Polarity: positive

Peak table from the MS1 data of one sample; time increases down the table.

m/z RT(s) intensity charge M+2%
775.544 489 2.7e3 - -
858.595 489 2.7e3 - -
796.581 489 2.2e4 1 -
625.390 489 2.0e4 1 7
808.873 489 1.9e4 - -
778.534 489 1.8e4 1 -
725.830 489 1.7e4 - -
380.208 489 1.7e4 1 36
876.569 489 1.6e4 1 21
794.589 489 1.5e4 1 -
766.564 489 1.4e4 1 -
361.234 489 1.3e4 1 -
752.525 489 1.1e4 1 -
666.481 489 1.0e4 1 12
483.244 489 1.0e4 1 -
824.554 489 1.0e4 - -
783.074 489 8.7e3 - -
740.549 489 7.8e3 - -
509.261 489 5.5e3 - -
790.558 489 5.4e3 - -
793.549 489 5.3e3 - -
854.562 489 5.1e3 1 -
437.196 489 4.9e3 - -
469.230 489 4.7e3 - -
341.179 489 4.1e3 - -
764.544 489 4.0e3 - -
792.563 489 3.7e3 - -
816.583 489 3.3e3 - -
158.154 489 3.1e3 - -
798.539 489 2.0e4 1 -
413.265 489 1.6e4 1 -
770.505 489 1.3e4 1 -
742.531 489 6.4e3 - -
848.540 489 5.3e3 1 -
790.549 489 4.2e3 - -
818.599 489 3.7e3 1 45
337.104 489 3.5e3 - -
378.210 489 3.2e3 - -
748.524 490 1.5e4 1 -
713.445 490 5.1e3 - -
229.139 490 4.9e3 - -
349.182 490 3.3e3 - -
450.291 490 8.8e3 - -
681.575 490 9.0e3 1 10
305.158 491 3.9e3 - -
651.564 491 6.7e3 1 -
365.302 492 3.1e3 - -
425.213 492 4.2e3 - -
516.391 492 3.1e3 - -
719.626 493 8.2e3 1 16
512.502 493 3.9e3 1 -
383.203 494 8.7e3 - -
421.231 494 2.9e3 - -
199.035 494 2.8e3 - -
474.303 494 9.4e3 1 -
496.376 494 3.9e3 1 -
833.591 494 3.9e3 - -
199.039 494 2.7e3 - -
197.172 495 2.0e4 - -
194.153 495 1.6e4 - -
445.336 495 3.5e3 - -
772.617 495 3.3e3 - -
354.284 495 6.4e3 - -
833.582 495 2.9e3 - -
494.563 496 8.0e3 1 -
471.330 496 2.9e3 - -
359.241 496 6.4e3 - -
796.516 497 3.5e3 - -
560.412 497 2.8e3 - -
336.324 498 4.7e3 1 -
516.386 498 3.8e3 - -
217.104 498 7.8e3 - -
568.429 498 7.3e3 1 13
218.151 499 2.9e3 - -
610.577 499 3.8e3 1 -
236.070 501 5.2e3 - -
312.089 502 4.4e3 1 24
341.303 502 8.1e3 1 -
425.213 502 4.8e3 1 -
301.076 503 3.5e3 1 -
633.150 503 9.7e3 1 41
371.099 503 5.2e3 1 25
136.021 503 4.9e3 - -
355.068 503 4.5e3 1 -
445.331 503 2.8e3 - -
248.055 503 4.4e3 - -
447.284 504 3.6e3 - -
445.337 504 3.0e3 - -
357.137 505 6.3e3 - -
406.263 505 5.3e3 - -
299.141 506 3.9e3 - -
820.611 506 3.0e3 1 -
487.280 506 7.0e3 - -
724.520 507 3.7e3 - -
218.151 507 3.0e3 - -
665.461 507 5.7e3 - -
776.584 507 5.7e3 1 -
236.070 507 4.7e3 - -
607.389 507 3.8e3 - -
413.268 508 5.8e3 - -
685.434 508 1.3e4 1 10
522.597 508 1.1e4 1 8
415.219 508 2.8e3 - -
710.512 508 2.7e3 - -
732.560 508 1.6e4 1 -
229.139 508 8.2e3 - -
733.557 508 5.3e3 - -
737.515 508 5.2e3 1 11
567.378 509 6.0e3 1 -
236.073 509 4.5e3 - -
688.535 509 1.6e4 1 8
693.490 509 8.0e3 1 -
593.396 510 4.7e3 1 -
644.508 510 1.9e4 1 9
649.464 510 1.6e4 1 8
217.107 510 8.1e3 - -
209.203 510 1.7e4 - -
284.296 510 1.4e4 1 -
510.281 510 7.4e3 - -
312.325 510 4.4e3 - -
280.095 510 4.2e3 - -
382.317 510 3.0e3 - -
149.081 511 5.0e3 - -
768.583 511 3.6e3 - -
600.483 511 2.1e4 1 6
427.305 511 5.7e3 - -
247.167 511 4.8e3 - -
628.516 511 4.3e3 - -
471.331 511 3.9e3 - -
556.457 511 1.7e4 1 6
584.486 511 6.4e3 - -
271.158 511 2.9e3 - -
473.360 512 1.0e4 1 -
217.104 512 8.4e3 - -
540.461 512 6.7e3 1 10
166.104 512 6.2e3 - -
512.430 512 5.4e3 1 -
638.609 512 2.9e3 - -
162.102 512 3.4e3 - -
166.104 513 6.1e3 - -
190.107 513 2.7e3 - -
229.142 514 8.4e3 - -
165.115 514 3.6e3 - -
280.098 514 3.3e3 - -
125.084 515 1.9e4 - -
217.104 515 8.2e3 - -
236.070 515 4.4e3 - -
230.141 515 2.8e3 - -
164.118 515 3.4e3 - -
413.471 515 2.3e4 1 -
149.023 515 1.1e4 - -
429.239 515 7.5e3 1 10
167.032 515 2.7e3 - -
121.028 516 3.5e3 - -
401.343 519 6.9e3 1 -
220.023 519 5.5e3 1 -
830.562 520 8.3e3 1 37
306.132 520 2.8e3 1 -
504.358 520 3.6e3 1 -
481.283 520 3.4e3 1 -
459.301 520 7.8e3 1 -
403.239 520 3.3e3 1 -
234.040 521 1.8e4 - -
217.107 521 6.8e3 - -
550.629 522 6.9e3 1 11
229.142 522 6.4e3 - -
248.055 522 3.8e3 - -
428.336 524 2.7e3 1 -
217.107 525 7.4e3 - -
321.315 525 3.5e3 1 -
533.387 525 3.4e3 1 -
220.023 526 4.8e3 1 -
354.288 528 3.0e3 - -
261.133 528 5.9e3 - -
312.326 530 1.2e4 1 3
166.108 531 6.2e3 - -
441.297 532 7.6e3 1 -
419.317 532 4.3e3 1 -
229.142 533 5.8e3 - -
217.104 534 7.8e3 - -
625.389 534 2.7e3 - -
166.106 535 6.7e3 - -
560.500 535 4.7e3 - -
520.509 535 7.5e3 - -
220.023 536 4.8e3 1 -
332.334 540 1.2e4 - -
310.314 540 7.0e3 - -
280.098 540 6.3e3 - -
393.209 540 6.2e3 - -
167.995 540 5.3e3 - -
316.929 540 4.4e3 - -
382.318 540 3.2e3 - -
318.930 540 3.0e3 - -
236.073 541 3.1e3 1 -
149.931 541 1.8e4 - -
270.282 541 3.0e3 - -
220.023 541 5.3e3 - -
361.237 541 3.6e3 - -
229.143 542 6.2e3 - -
190.958 542 3.0e3 - -
270.275 543 2.8e3 - -
493.308 544 9.1e3 - -
217.104 544 8.0e3 - -
806.563 544 2.9e3 1 -
784.579 544 5.9e3 - -
444.337 544 2.8e3 - -
217.107 546 7.3e3 - -
781.552 549 4.8e3 - -
147.931 551 1.8e4 - -
338.340 551 3.8e3 1 -
625.390 551 3.0e3 - -
758.567 552 2.2e4 - -
780.547 552 1.0e4 - -
188.957 552 3.1e3 - -
759.571 553 8.8e3 - -
270.282 553 3.2e3 - -
229.142 556 5.5e3 - -
217.107 560 7.3e3 - -
166.102 560 5.8e3 - -
413.270 560 3.1e3 - -
217.104 563 7.6e3 - -
361.239 564 3.0e3 - -
229.139 565 5.9e3 - -
761.580 567 3.5e3 - -
429.373 567 3.6e3 1 -
236.073 568 3.3e3 - -
413.264 568 3.1e3 - -
209.202 570 1.7e4 - -
312.328 570 1.0e4 - -
280.099 570 6.5e3 1 -
310.311 570 6.1e3 - -
382.316 570 3.2e3 - -
122.097 570 2.7e3 - -
229.142 571 6.9e3 - -
761.587 571 4.3e3 - -
236.070 571 3.2e3 - -
217.104 572 8.4e3 - -
531.406 573 2.0e4 - -
532.402 573 7.7e3 - -
236.070 579 2.8e3 - -
217.104 581 8.5e3 - -
220.023 582 4.8e3 - -
236.073 585 3.3e3 - -
220.026 588 4.6e3 - -
217.104 589 8.5e3 - -
229.139 591 6.3e3 - -
361.233 592 3.6e3 1 -
229.142 593 6.4e3 - -
416.363 594 4.8e3 1 -
305.153 595 3.0e3 - -
738.546 595 3.1e3 - -
216.918 600 2.3e4 - -
209.203 600 1.8e4 - -
338.343 600 7.8e3 - -
280.099 600 6.6e3 - -
167.995 600 5.7e3 - -
316.932 600 4.9e3 - -
141.000 600 4.8e3 - -
382.318 600 3.2e3 - -
123.091 601 1.1e4 - -
217.104 601 1.0e4 - -
220.023 601 5.3e3 1 10
229.142 602 7.4e3 - -
226.952 602 3.9e3 - -
247.167 602 3.2e3 - -
444.329 602 3.0e3 - -
229.139 603 7.1e3 - -
782.563 603 5.8e3 - -
236.073 604 4.1e3 - -
361.237 604 4.4e3 - -
725.556 606 2.8e3 - -
722.548 606 4.8e3 - -
361.231 607 3.7e3 - -
722.558 607 3.5e3 - -
518.493 609 1.8e4 1 8
229.142 609 7.0e3 - -
492.482 609 5.2e3 1 -
406.263 609 2.8e3 - -
444.329 611 2.8e3 - -
226.948 611 4.5e3 - -
236.070 612 4.1e3 - -
137.107 613 3.7e3 - -
429.373 613 2.1e4 - -
430.378 613 1.4e4 1 -
247.167 613 3.4e3 - -
229.139 614 7.4e3 - -
725.553 614 2.8e3 1 -
229.142 616 6.8e3 - -
217.104 624 1.0e4 - -
229.139 626 6.5e3 - -
164.118 629 2.9e3 - -
138.102 630 7.6e3 - -
216.920 630 2.1e4 - -
370.356 630 1.0e4 - -
338.345 630 7.7e3 - -
312.328 630 6.9e3 - -
310.312 630 5.9e3 - -
280.098 630 4.8e3 - -
111.091 631 1.2e4 1 -
150.102 631 6.4e3 - -
109.076 631 5.1e3 - -
236.070 631 5.1e3 - -
724.563 631 3.0e3 - -
124.201 631 5.5e3 - -
97.076 632 6.4e3 - -
588.532 634 1.5e4 1 8
437.194 634 6.4e3 1 -
534.485 634 4.1e3 - -
199.188 634 3.2e3 - -
166.106 635 1.1e4 - -
149.931 635 1.0e4 - -
337.104 635 3.3e3 - -
316.929 635 3.1e3 - -
669.418 635 2.3e4 1 -
106.059 635 2.2e4 - -
118.122 635 2.0e4 - -
361.234 635 1.7e4 - -
879.737 635 1.5e4 1 -
359.239 635 1.3e4 - -
121.966 635 1.2e4 - -
236.070 635 1.0e4 - -
713.446 635 9.8e3 1 -
881.752 635 9.3e3 1 11
185.115 635 6.6e3 - -
326.875 635 6.2e3 - -
301.076 635 6.0e3 1 -
254.138 635 4.9e3 - -
447.904 635 4.4e3 - -
204.123 635 4.1e3 - -
191.128 635 3.7e3 - -
905.749 635 3.4e3 - -
175.097 635 3.1e3 - -
548.540 635 3.0e3 - -
165.112 635 2.3e4 - -
217.104 635 1.3e4 - -
148.087 635 9.1e3 - -
532.385 635 7.4e3 - -
189.113 635 6.6e3 - -
162.102 635 3.9e3 - -
177.113 635 3.9e3 - -
802.536 636 2.2e4 - -
524.274 636 1.9e4 - -
393.209 636 1.6e4 - -
163.098 636 8.6e3 - -
213.114 636 4.5e3 - -
810.887 636 2.1e4 - -
860.615 636 1.5e4 1 36
723.496 636 1.5e4 - -
309.088 636 9.8e3 - -
856.571 636 8.9e3 - -
721.472 636 6.6e3 - -
922.552 636 5.1e3 - -
859.611 636 5.0e3 - -
758.849 636 2.3e4 - -
751.048 636 2.1e4 1 -
494.810 636 2.1e4 - -
844.534 636 1.7e4 - -
764.056 636 1.6e4 1 -
764.547 636 1.4e4 - -
767.548 636 1.4e4 - -
257.939 636 1.1e4 - -
750.043 636 1.0e4 - -
762.477 636 9.7e3 - -
780.064 636 8.5e3 - -
240.965 636 7.3e3 - -
385.755 636 6.9e3 - -
791.557 636 6.8e3 - -
829.537 636 6.3e3 - -
199.950 636 6.2e3 - -
762.030 636 5.7e3 - -
526.287 636 5.5e3 - -
788.047 636 4.9e3 - -
738.526 636 4.3e3 - -
362.257 636 2.3e4 - -
425.784 636 2.3e4 - -
792.562 636 2.1e4 - -
748.525 636 2.0e4 - -
770.607 636 2.0e4 1 -
720.581 636 2.0e4 1 -
319.195 636 2.0e4 - -
731.598 636 1.9e4 - -
364.257 636 1.9e4 - -
361.273 636 1.8e4 - -
410.762 636 1.8e4 2 -
464.748 636 1.7e4 2 -
383.790 636 1.5e4 - -
321.210 636 1.5e4 - -
386.762 636 1.5e4 - -
395.757 636 1.4e4 2 -
426.318 636 1.4e4 - -
583.507 636 1.3e4 1 -
729.584 636 1.3e4 1 -
700.526 636 1.3e4 - -
740.523 636 1.2e4 - -
477.757 636 1.1e4 - -
800.626 636 1.1e4 - -
370.749 636 1.1e4 - -
497.198 636 1.1e4 - -
404.786 636 1.1e4 - -
490.810 636 9.8e3 - -
